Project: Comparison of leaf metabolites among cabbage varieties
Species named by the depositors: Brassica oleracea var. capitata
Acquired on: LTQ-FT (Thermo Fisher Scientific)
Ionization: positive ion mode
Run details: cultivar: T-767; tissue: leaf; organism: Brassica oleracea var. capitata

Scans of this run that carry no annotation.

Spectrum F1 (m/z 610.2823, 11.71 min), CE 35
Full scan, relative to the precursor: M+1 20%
397.2282 <100.0> 448.2327 <93.7>
398.2489 <31.0> 449.2240 <27.6>
577.3231 <25.0> 436.1107 <16.2>
195.0958 <13.8> 365.2249 <11.2>
368.1414 <10.9> 578.3395 <9.4>
236.2705 <5.3> 366.2510 <4.7>

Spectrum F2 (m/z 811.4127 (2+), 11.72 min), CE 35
736.8517 <100.0> 680.1729 <38.9>
788.6273 <14.8> 1165.5142 <13.2>
681.0179 <10.2> 722.7609 <9.8>
1164.4805 <9.1> 666.5405 <8.3>
793.5177 <6.9> 787.9059 <6.1>
727.9802 <5.9> 1066.5015 <5.4>
1221.6555 <5.2> 1222.6036 <5.0>

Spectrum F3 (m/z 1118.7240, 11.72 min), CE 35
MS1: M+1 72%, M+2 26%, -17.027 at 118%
668.8693 <100.0>

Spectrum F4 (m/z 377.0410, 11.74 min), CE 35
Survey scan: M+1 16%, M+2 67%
308.9579 <100.0> 307.9940 <32.5>

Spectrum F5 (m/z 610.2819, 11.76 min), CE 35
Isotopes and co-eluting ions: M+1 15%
448.2111 <100.0> 397.2624 <91.4>
398.2838 <24.8> 449.2838 <24.2>
577.2591 <22.4> 195.1171 <14.2>
436.2253 <13.5> 365.1758 <11.0>
368.1471 <10.2> 578.3301 <9.0>
236.2092 <6.3> 366.2044 <5.0>

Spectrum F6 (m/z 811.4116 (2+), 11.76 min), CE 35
736.6716 <100.0> 680.1877 <47.1>
737.5172 <24.2> 788.2676 <19.7>
1165.5311 <15.2> 666.2258 <14.1>
1164.5098 <12.4> 680.9750 <12.1>
722.7640 <11.9> 1065.5715 <7.5>
1222.6169 <7.2> 789.0745 <6.5>
794.1285 <6.5> 1066.4874 <6.4>

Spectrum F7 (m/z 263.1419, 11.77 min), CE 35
132.0936 <100.0>

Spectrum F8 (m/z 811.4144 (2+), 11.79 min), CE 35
736.7004 <100.0> 680.5013 <36.3>
737.4850 <25.1> 679.8578 <19.7>
788.3052 <16.3> 1165.5710 <14.6>
666.1332 <13.4> 1164.6039 <11.4>
722.7523 <9.7> 793.5233 <9.1>
1066.4978 <6.2> 1222.4966 <6.0>
1166.6107 <5.4> 1065.4449 <5.1>

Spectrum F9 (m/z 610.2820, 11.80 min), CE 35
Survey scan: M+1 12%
397.2925 <100.0> 448.1998 <96.0>
398.2631 <23.9> 449.2352 <23.2>
577.2698 <23.2> 195.0625 <15.0>
436.1835 <13.8> 365.2212 <12.4>
368.2021 <11.5> 578.3858 <8.4>
236.1549 <7.6> 366.2955 <4.6>

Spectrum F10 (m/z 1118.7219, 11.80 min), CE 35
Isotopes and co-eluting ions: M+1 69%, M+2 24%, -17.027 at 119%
1100.5925 <100.0>

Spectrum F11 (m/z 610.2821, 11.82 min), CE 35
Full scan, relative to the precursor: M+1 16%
397.2985 <100.0> 448.2026 <99.4>
398.2854 <26.1> 449.2961 <25.9>
577.2565 <23.6> 436.1307 <16.8>
195.1398 <14.2> 365.2158 <12.6>
578.3071 <10.5> 368.1586 <10.1>
236.1427 <6.8> 366.2797 <4.2>
437.2502 <4.2>

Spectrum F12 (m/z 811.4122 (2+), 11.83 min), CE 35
680.0745 <100.0> 736.2816 <95.9>
736.8880 <95.7> 737.4979 <42.1>
788.1696 <41.6> 666.0469 <29.7>
1164.5751 <28.5> 1165.5551 <27.3>
722.7108 <23.1> 680.9250 <19.4>
1066.5172 <13.4> 793.1016 <13.2>
1065.5374 <12.3> 1221.5730 <10.9>

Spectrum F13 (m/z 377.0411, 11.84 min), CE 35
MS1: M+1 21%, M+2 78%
308.9510 <100.0> 308.0474 <36.8>

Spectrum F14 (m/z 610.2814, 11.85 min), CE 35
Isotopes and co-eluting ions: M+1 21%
448.2855 <100.0> 397.2590 <96.9>
398.2892 <25.3> 449.2778 <23.8>
577.3259 <22.4> 195.0996 <14.9>
365.2784 <11.5> 368.2051 <11.5>
436.2602 <11.0> 578.3318 <7.5>
236.2891 <7.3> 366.3734 <4.3>

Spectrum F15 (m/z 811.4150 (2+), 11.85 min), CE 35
736.7182 <100.0> 680.4719 <45.4>
737.4609 <33.4> 788.2437 <19.9>
1165.5621 <15.5> 679.8071 <13.8>
666.3529 <11.4> 1164.5479 <9.8>
723.1091 <9.6> 1066.4598 <8.5>
793.5590 <8.2> 1166.5176 <7.2>
1222.5988 <7.1> 1065.5605 <5.1>

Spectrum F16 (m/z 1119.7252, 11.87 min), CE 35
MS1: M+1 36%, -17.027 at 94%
683.1362 <100.0>

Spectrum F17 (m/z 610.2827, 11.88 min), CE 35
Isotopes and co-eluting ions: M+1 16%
397.3083 <100.0> 448.2426 <95.2>
449.2248 <25.6> 398.2863 <25.3>
577.2820 <24.5> 195.0979 <15.3>
365.2118 <12.5> 436.2489 <12.5>
368.1724 <10.7> 578.2457 <8.6>
236.2715 <7.6> 366.2429 <4.8>

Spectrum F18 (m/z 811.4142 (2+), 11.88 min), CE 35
737.1559 <100.0> 680.0966 <54.3>
736.3380 <43.0> 788.1872 <23.2>
680.9053 <15.6> 722.7098 <13.9>
1164.5911 <13.9> 1165.5350 <13.9>
666.2109 <13.0> 1065.5222 <8.2>
801.8544 <7.8> 793.1855 <7.4>
794.1335 <7.0> 788.9721 <6.6>

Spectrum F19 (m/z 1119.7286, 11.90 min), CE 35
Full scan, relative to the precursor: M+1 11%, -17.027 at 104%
734.4825 <100.0>

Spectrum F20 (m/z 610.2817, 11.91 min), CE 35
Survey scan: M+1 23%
448.1611 <100.0> 397.2503 <98.3>
449.2209 <34.2> 398.3331 <29.5>
577.2568 <23.3> 195.0755 <14.3>
436.2379 <12.5> 578.2972 <12.2>
368.2173 <11.4> 365.2177 <9.6>
236.1512 <8.3> 366.2065 <4.7>

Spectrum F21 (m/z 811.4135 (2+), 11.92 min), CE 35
736.7410 <100.0> 680.1679 <57.8>
737.4066 <29.1> 788.4901 <22.5>
680.9899 <17.8> 722.6977 <14.7>
1165.5333 <14.6> 1164.5090 <10.3>
666.4892 <10.3> 793.9705 <9.1>
1222.5415 <9.0> 738.0755 <7.5>
723.5338 <7.1> 1166.4623 <7.0>

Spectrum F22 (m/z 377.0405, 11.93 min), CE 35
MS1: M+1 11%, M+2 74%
308.9761 <100.0> 307.9632 <28.0>

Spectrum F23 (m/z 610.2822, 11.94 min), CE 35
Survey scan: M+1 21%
397.2634 <100.0> 448.2119 <97.0>
398.2231 <25.4> 577.3018 <24.3>
449.2297 <23.9> 195.1124 <14.5>
436.1735 <13.6> 365.2906 <11.9>
368.2740 <10.1> 578.2640 <8.3>
236.2691 <6.3> 592.2032 <4.1>

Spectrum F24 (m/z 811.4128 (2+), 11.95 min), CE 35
736.6315 <100.0> 680.0887 <46.9>
788.0756 <16.9> 1164.5706 <15.1>
722.6646 <13.0> 737.4849 <12.5>
1165.5602 <11.0> 666.6104 <8.5>
680.9763 <8.4> 788.9191 <7.9>
1065.5142 <6.9> 665.7813 <5.8>
793.6153 <5.7> 1221.6151 <5.7>

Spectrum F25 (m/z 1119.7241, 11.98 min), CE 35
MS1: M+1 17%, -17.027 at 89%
856.0050 <100.0> 837.2314 <65.7>
1010.4207 <28.2>

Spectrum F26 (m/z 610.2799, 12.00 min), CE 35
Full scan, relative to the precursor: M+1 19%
448.2297 <100.0> 397.2413 <97.3>
398.1965 <34.0> 449.2328 <33.2>
577.3363 <22.3> 195.0873 <17.2>
365.2189 <13.4> 578.2841 <12.6>
436.1504 <12.2> 368.1809 <10.1>
236.2938 <8.3> 366.3126 <5.6>
437.2576 <4.6>

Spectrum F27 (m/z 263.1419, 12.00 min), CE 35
132.1263 <100.0> 86.1368 <8.4>

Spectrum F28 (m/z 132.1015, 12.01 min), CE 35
86.1073 <100.0>

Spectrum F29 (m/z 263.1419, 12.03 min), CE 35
132.1180 <100.0> 86.1519 <8.9>

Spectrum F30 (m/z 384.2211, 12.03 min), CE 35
132.1252 <100.0>
